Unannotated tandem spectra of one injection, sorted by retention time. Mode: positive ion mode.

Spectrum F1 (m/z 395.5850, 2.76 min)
strong (>30%): 116.0342 120.0420 127.0458 136.0327 145.0313 155.0313 217.0284 217.0651 229.0231 229.0829 245.0471 261.0444
medium (5-30%): 86.0693 103.0203 119.0116 130.0233 132.0401 144.0345 157.0313 183.0331 197.0618 203.0194 230.0870 233.0552 318.0416 350.1083 383.1047 394.0450

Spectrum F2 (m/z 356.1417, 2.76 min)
strong (>30%): 154.1105 239.1006 243.0928 356.1414
medium (5-30%): 84.0537 86.0688 98.0658 116.0322 132.0600 197.0682 197.1029 211.1145 212.1143 244.0973 338.0409
weak (<5%): 100.0832 110.0389 141.0222 144.0579 154.0390 155.1149 209.0614 225.0512 229.0835 241.0388 244.0632 268.0578 354.0979

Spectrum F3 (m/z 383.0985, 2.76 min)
strong (>30%): 116.0343 299.0561
medium (5-30%): 86.0683 110.0387 117.0350 119.0213 120.0452 134.0281 136.0434 164.0572 229.0820 244.0488 247.0813 255.0798 275.0621 300.0598 323.1223 368.1302
weak (<5%): 107.0285 110.0193 135.0320 138.0592 209.0248 212.0510 217.0675 227.0291 238.0522 338.1008

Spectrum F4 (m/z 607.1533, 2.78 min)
strong (>30%): 230.0458
medium (5-30%): 86.0710 120.0443 133.0212 136.0355 155.0361 183.0959 185.1097 213.0241 213.0977 217.0683 231.0475 245.0566 259.0786 287.0645 337.1255 365.1095 376.1128 594.1467
weak (<5%): 116.0337 127.0478 211.0825 229.0890 231.0940 240.0984 252.0598 261.0469 399.0829

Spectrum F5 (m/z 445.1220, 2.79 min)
strong (>30%): 136.0382 229.0923 235.0797 383.1240 399.0927
medium (5-30%): 86.0722 120.0475 127.0514 137.0406 155.0387 217.0740 230.0949 236.0814 245.0607 263.0667 286.0968 384.1256 400.0956
weak (<5%): 91.0300 116.0395 119.0163 218.0730 246.0650 264.0712 302.0673 360.0937 371.1083 417.0973

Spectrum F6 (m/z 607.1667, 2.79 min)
strong (>30%): 230.0505
medium (5-30%): 86.0722 136.0378 155.0386 183.0986 185.1139 213.0283 213.1011 217.0750 231.0541 245.0628 259.0852 287.0716 337.1316 365.1203 594.1604
weak (<5%): 116.0383 120.0481 127.0526 133.0223 229.0925 231.0982 232.0553 240.1057 252.0660 376.1204 408.0829 473.1452

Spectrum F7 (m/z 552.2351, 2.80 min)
strong (>30%): 229.0969 552.2352
medium (5-30%): 86.0740 98.0346 183.1033 211.0900 230.0559 230.0988 324.1444 325.1468 342.1530 439.1823
weak (<5%): 110.0409 116.0402 120.0492 126.0235 136.0418 137.0373 155.0402 184.1082 212.0913 235.0816 244.0639 245.0584 296.1588 365.1240 421.1777 440.1879

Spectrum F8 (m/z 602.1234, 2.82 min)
strong (>30%): 116.0430 120.0522 167.0426 217.0830 245.0716 340.0517 360.1077 459.1002 487.0880
medium (5-30%): 86.0765 136.0439 155.0463 160.0127 215.0355 218.0837 229.1032 230.0612 243.0231 246.0764 263.0787 265.0925 273.0712 329.1006 341.0553 361.1110 460.0987 488.0882 602.1290

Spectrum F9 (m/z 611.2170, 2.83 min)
strong (>30%): 245.0614
medium (5-30%): 86.0781 101.0487 120.0544 169.0975 195.0716 197.0865 217.0874 229.1054 246.0648 295.1273 296.1331 342.1088 395.1820 425.1741 455.1668 583.2006 584.2031
weak (<5%): 84.0258 167.0815 181.0589 230.0632 259.0993 287.0908 297.1369 367.1918 427.1807 492.2143

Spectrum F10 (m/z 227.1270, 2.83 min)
strong (>30%): 86.0770 227.1257
medium (5-30%): 114.0662 154.1233 182.1128 199.1377
weak (<5%): 79.0384 84.0617 87.0808 115.0702 125.0475 138.0830 140.0713 141.0767 154.0506 156.0440 167.0251 170.0740 171.0762 181.0137 181.0417 183.0529 198.0669 199.0422 199.1050 200.1293 200.1473 225.1158

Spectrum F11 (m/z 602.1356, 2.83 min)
strong (>30%): 116.0451 120.0545 167.0460 217.0873 245.0772 340.0593 360.1149 459.1079 487.0963
medium (5-30%): 86.0776 136.0472 155.0495 160.0160 183.1095 215.0395 218.0904 229.1054 230.0617 246.0835 263.0823 274.0803 329.1110 330.0999 341.0627 361.1172 460.1113 488.1006 602.1368

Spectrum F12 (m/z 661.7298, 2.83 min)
strong (>30%): 245.0614
medium (5-30%): 84.0258 86.0782 101.0481 120.0548 169.0974 171.0767 197.0862 199.0640 217.0873 229.1066 244.0751 246.0650 298.1147 342.1085 397.1576 475.6883 496.2083 583.1971
weak (<5%): 195.0698 230.0632 296.1333 355.0813 419.1549 455.1718 476.1911 497.2114 584.1994

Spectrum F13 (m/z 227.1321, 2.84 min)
strong (>30%): 86.0791 227.1316
medium (5-30%): 114.0676 154.1284 182.1196 199.1423
weak (<5%): 86.0589 87.0858 98.0707 99.0793 112.0308 115.0714 126.0805 137.0838 142.0350 143.0895 153.0737 155.1301 168.0357 171.0750 174.0940 179.0468 181.0522 181.1002 182.0689 183.1213 184.0574 209.1353

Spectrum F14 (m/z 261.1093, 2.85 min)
strong (>30%): 120.0574 261.1096
medium (5-30%): 86.0790 121.0608 188.1079 216.0976 233.1230
weak (<5%): 82.0149 87.0844 91.0382 103.0345 105.0350 113.0114 114.0183 114.0692 122.0545 129.0509 130.0403 132.0536 133.0546 136.0514 137.0495 144.0534 148.0463 170.0683 189.1058 217.0953

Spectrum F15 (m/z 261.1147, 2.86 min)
strong (>30%): 120.0599 261.1143
medium (5-30%): 86.0810 114.0712 121.0608 188.1102 216.0995 233.1239
weak (<5%): 103.0387 105.0520 106.0506 113.0152 114.0220 128.0351 132.0569 136.0508 146.0676 148.0498 170.0777 189.1130 198.0935 205.0698 216.0667 217.1014 234.1242

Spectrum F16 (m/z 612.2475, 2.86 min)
strong (>30%): 171.1203 174.0363 199.1092 245.0727 287.1006 344.1229 583.2231
medium (5-30%): 86.0817 101.0534 118.0648 120.0601 169.1040 175.0384 195.0799 197.0941 199.0739 217.0961 227.0648 246.0756 259.1104 288.1039 296.1450 298.1607 342.1230 345.1234 395.1965 455.1857 584.2265

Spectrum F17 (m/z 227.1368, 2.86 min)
strong (>30%): 86.0815 227.1360
medium (5-30%): 114.0727 138.0461 154.1335 181.0672 182.1254 183.1277 199.1498
weak (<5%): 82.0509 87.0771 87.8753 97.0477 98.0826 103.0356 105.0515 125.0839 143.0959 145.0502 168.1337 182.0660 183.0583 185.0321 190.0313 196.0813 198.0537 211.0697 211.0995

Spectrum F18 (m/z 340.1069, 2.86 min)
strong (>30%): 234.0835 340.1065
medium (5-30%): 107.0295 116.0491 168.0247 212.0817 218.0552 219.0611 233.0756 235.0873
weak (<5%): 117.0503 136.0392 137.0466 140.0280 151.0245 164.0540 177.0572 185.0775 190.0634 191.0724 195.0599 204.0389 206.0921 213.0839 220.0638 236.0916 312.1163 325.1475

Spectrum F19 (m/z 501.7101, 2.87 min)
strong (>30%): 86.0832 136.0551 185.1365 213.1283 217.1011 229.1206 383.1703
medium (5-30%): 119.0307 120.0617 127.0663 137.0552 155.0580 183.1211 186.1400 214.1296 230.1241 245.0910 261.0853 286.1325 384.1743 399.1419 408.1278
weak (<5%): 218.1030 233.0964 273.1227 337.1678 376.1628 400.1410

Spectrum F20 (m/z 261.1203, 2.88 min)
strong (>30%): 86.0829 120.0617 188.1135 261.1207
medium (5-30%): 91.0401 113.0172 114.0750 216.1077 233.1297 234.1267
weak (<5%): 81.0232 85.0293 86.1054 105.0522 120.1583 130.0778 131.0327 132.0727 136.0282 143.0531 146.0371 146.0762 148.0537 154.0557 155.0559 192.0611 232.0780 258.0760

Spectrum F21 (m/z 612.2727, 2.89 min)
strong (>30%): 174.0430 287.1125
medium (5-30%): 86.0844 120.0648 169.1110 171.1266 175.0458 195.0888 197.1032 199.0847 199.1180 217.1050 227.0726 229.1252 230.0830 245.0830 259.1219 288.1148 298.1751 342.1356 344.1359 455.2070 583.2508
weak (<5%): 84.0337 101.0569 229.0871 260.1243 345.1423

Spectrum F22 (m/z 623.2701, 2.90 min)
strong (>30%): 229.1289
medium (5-30%): 86.0862 120.0669 167.0629 212.0801 230.1332 281.1186 309.1095 395.1479 440.2018 606.2468 607.2505
weak (<5%): 132.0855 136.0616 155.0630 156.0847 183.1300 217.1085 230.0870 245.0971 245.9099 344.1448 396.1505 441.1998 447.1737 492.1917 584.2660 623.2721

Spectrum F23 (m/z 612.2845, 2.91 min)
strong (>30%): 174.0467 259.1283 287.1192 344.1435
medium (5-30%): 86.0866 116.0554 120.0671 136.0606 169.1146 171.1297 175.0511 183.1300 195.0937 197.1056 199.0872 199.1229 215.1144 217.1118 227.0770 229.1306 230.0902 245.0848 246.0927 288.1184 298.1752 342.1383 395.2187 583.2602

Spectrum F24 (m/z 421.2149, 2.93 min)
strong (>30%): 151.1123 207.0983 215.1239
medium (5-30%): 152.1162 179.1060 208.1010 216.1268
weak (<5%): 95.0532 116.0609 121.0664 124.1028 136.0890 137.0609 152.0965 167.1069 169.1214 180.1085 209.1008

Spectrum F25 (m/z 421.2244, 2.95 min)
strong (>30%): 151.1155 207.1023 215.1295
medium (5-30%): 179.1088 208.1068 216.1316
weak (<5%): 86.0902 95.0547 116.0643 120.0756 124.1087 136.0932 152.0936 152.1152 166.0815 169.1240 180.1131 209.1096 229.1477 230.1427 421.2225

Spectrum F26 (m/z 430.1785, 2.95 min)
strong (>30%): 174.0500 229.1449
medium (5-30%): 86.0936 136.0686 144.0725 158.0756 160.1121 169.0676 182.0767 182.1101 186.0975 202.0475 230.1495 247.1012 247.1327 254.1980 271.1013 271.1636 274.0746 298.1454 299.0580 299.0919 299.1592 327.1544 382.1763 428.1628 428.2181
weak (<5%): 201.1240

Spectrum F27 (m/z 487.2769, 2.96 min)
strong (>30%): 188.1377 215.1327 273.1522 374.1966 487.2759
medium (5-30%): 120.0766 132.0769 189.1413 216.1364 229.1249 229.1475 245.1593 272.1515 274.1566 375.1996
weak (<5%): 86.0932 105.0659 116.0665 127.0831 130.0604 145.0817 155.0751 189.0966 246.1642 257.1223 370.2006 441.2750 469.2681

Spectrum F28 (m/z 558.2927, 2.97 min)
strong (>30%): 151.0460 215.1334 219.1076 236.1325 264.1276
medium (5-30%): 86.0938 133.0342 134.0186 148.1075 152.0316 163.0454 181.0597 183.1452 195.1058 207.1058 211.1378 216.1324 217.1258 220.1105 229.1503 237.1333 245.1215 265.1277 294.1724 312.1835 329.1434
weak (<5%): 230.1091 519.2715

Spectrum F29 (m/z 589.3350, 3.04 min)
strong (>30%): 184.0759 236.1394 326.2086
medium (5-30%): 86.0958 151.0502 152.0330 163.0511 219.1129 229.1555 245.1149 264.1347 319.1437 327.2121 347.1409
weak (<5%): 116.0695 120.0798 133.0398 134.0242 148.1124 156.0809 185.0810 215.1397 220.1175 230.1136 233.1307 237.1343 246.1215 265.1411

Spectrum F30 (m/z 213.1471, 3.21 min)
strong (>30%): 213.1471
medium (5-30%): 86.0982
weak (<5%): 114.0413 140.1393 149.9396 168.1362 170.0969 184.1496 185.0734 186.0718 195.0610 195.0932 204.0530 210.1258 211.1434

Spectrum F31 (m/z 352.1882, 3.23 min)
strong (>30%): 179.1184 235.1091 352.1884
medium (5-30%): 123.0552 180.1219 236.1105
weak (<5%): 84.0467 96.0813 116.0689 122.0985 137.1087 146.0816 149.0706 150.0809 152.1055 161.1003 167.1185 176.0586 179.1658 194.1195 195.1141 206.0670 207.1119 207.1453 208.0969 237.1226 278.1758 279.2101

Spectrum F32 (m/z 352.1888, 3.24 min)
strong (>30%): 179.1188 235.1088 352.1889
medium (5-30%): 96.0787 107.0598 123.0565 137.1073 179.0847 180.1222 235.0534 236.1089 256.0741
weak (<5%): 84.0434 96.0446 105.0735 110.0705 120.0688 122.0955 148.1108 150.1379 194.1176 207.1969 211.0408 234.9851 256.1206 278.1842 279.1974 309.1549

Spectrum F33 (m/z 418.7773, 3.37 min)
strong (>30%): 144.1009 244.1273 256.2274 397.3038
medium (5-30%): 84.0442 84.0778 86.0953 126.0906 130.0470 147.0761 227.1022 245.1313 257.2286 283.2163 283.7249 369.2754 369.3096 398.3042 398.3342
weak (<5%): 169.1323 255.2150 256.3068 257.1877 258.2261 311.1774 327.1851 342.1488 359.6601

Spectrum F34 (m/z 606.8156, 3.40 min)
strong (>30%): 136.0761 230.1119 344.1789
medium (5-30%): 86.0954 120.0801 133.0629 137.0797 154.1196 155.0799 182.1163 183.1459 184.1454 213.0829 217.1306 224.1399 227.1021 231.1169 337.2218 342.1802 345.1840 365.2158 399.2083 472.2398 514.3049 581.3419 583.3210 584.3305 594.3173

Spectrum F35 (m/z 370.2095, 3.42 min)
strong (>30%): 178.0616 206.0551 229.1533 273.1345 301.1288
medium (5-30%): 86.0955 160.0507 183.1491 211.1438 230.1573 242.1372 274.1350 302.1302
weak (<5%): 132.0561 132.1048 133.0442 136.0438 144.0880 179.0433 179.0658 188.0458 206.0253 206.1194 207.0600 255.1295 259.1467 275.1372 303.1285

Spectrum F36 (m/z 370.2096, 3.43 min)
strong (>30%): 178.0603 206.0549 229.1536 273.1347 301.1294
medium (5-30%): 86.0958 160.0500 179.0622 183.1462 188.0435 207.0600 211.1452 230.1544 273.0915 274.1360 302.1316
weak (<5%): 116.0709 132.0594 132.1000 184.1578 200.0700 217.0767 231.0886 231.1240 241.1512 255.1214 259.1461 323.2014

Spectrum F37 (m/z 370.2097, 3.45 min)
strong (>30%): 178.0607 206.0567 229.1548 273.1339 274.1353 301.1304
medium (5-30%): 86.0950 88.9450 157.1028 160.0471 173.0760 183.1480 188.0213 188.0460 207.0616 210.0872 211.1443 230.1530 241.1553 254.2264 290.1109 299.1359 301.0889 301.1823 302.1272 311.1045 332.6538 336.1282

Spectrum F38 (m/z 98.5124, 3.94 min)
strong (>30%): 87.0055 96.0103
medium (5-30%): 88.9529 97.0096

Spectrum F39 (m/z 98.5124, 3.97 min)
strong (>30%): 87.0068 96.0091
medium (5-30%): 87.1187

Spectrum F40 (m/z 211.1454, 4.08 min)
strong (>30%): 211.1468
medium (5-30%): 86.0990 153.0658 155.1592 183.1535 187.0781
weak (<5%): 86.0791 98.0425 98.0602 104.0674 114.0871 128.0845 129.9318 136.0772 138.1361 139.1347 140.0433 140.9866 149.9395 153.0887 154.0751 155.0839 156.1568 165.1420 168.0408 169.9456 189.0839 194.1163

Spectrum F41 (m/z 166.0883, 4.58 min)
strong (>30%): 120.0803
medium (5-30%): 84.0448 84.9619 103.0534 120.9742 124.0883 135.0894 138.0805 139.1250 142.9713 149.0254 149.0561 162.0082 163.0693

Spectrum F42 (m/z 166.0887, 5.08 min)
strong (>30%): 120.0803 166.0888
medium (5-30%): 84.9598 102.9690 107.0522 121.0892 124.0863 125.9665 125.9894 143.9959 149.0575 161.9962 162.0117 163.0443
weak (<5%): 119.0540

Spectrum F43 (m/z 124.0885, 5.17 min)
strong (>30%): 124.0880
medium (5-30%): 95.0559 99.9482 102.9733 106.0750 116.9722
weak (<5%): 84.9586 115.9574

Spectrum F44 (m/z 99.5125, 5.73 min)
strong (>30%): 88.0048 97.0099
medium (5-30%): 89.0016 98.0060

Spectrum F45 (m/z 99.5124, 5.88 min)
strong (>30%): 97.0072
medium (5-30%): 88.0060 98.0085 99.5128

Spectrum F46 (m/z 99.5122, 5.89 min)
strong (>30%): 97.0097
medium (5-30%): 87.9909 96.0095

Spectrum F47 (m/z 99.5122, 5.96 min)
strong (>30%): 88.0054 97.0103
medium (5-30%): 74.9347 88.0439 92.0878

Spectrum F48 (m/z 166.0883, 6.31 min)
strong (>30%): 120.0807
medium (5-30%): 84.9632 102.9719 103.0673 121.0847 124.0873 125.0704
weak (<5%): 107.0598 108.8593 123.0838 125.1404 127.0319 131.0506

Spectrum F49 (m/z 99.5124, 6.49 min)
strong (>30%): 97.0108 98.0088
medium (5-30%): 86.9416 88.0017 92.9453

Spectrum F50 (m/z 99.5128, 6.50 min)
strong (>30%): 97.0085
medium (5-30%): 74.9369 88.0047 96.0124 97.1117 98.0122

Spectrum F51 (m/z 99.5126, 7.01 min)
strong (>30%): 97.0098
medium (5-30%): 79.0171 88.0046 98.0023
weak (<5%): 78.9978

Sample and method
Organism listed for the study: Escherichia coli
Acquired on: maXis 4G
Material: culture supernatant
Extract: solid-phase extraction, methanol eluate
Medium: tryptic soy broth
Dataset: AMG Bloom Attack
Keywords: bacteria, cultures, bloom
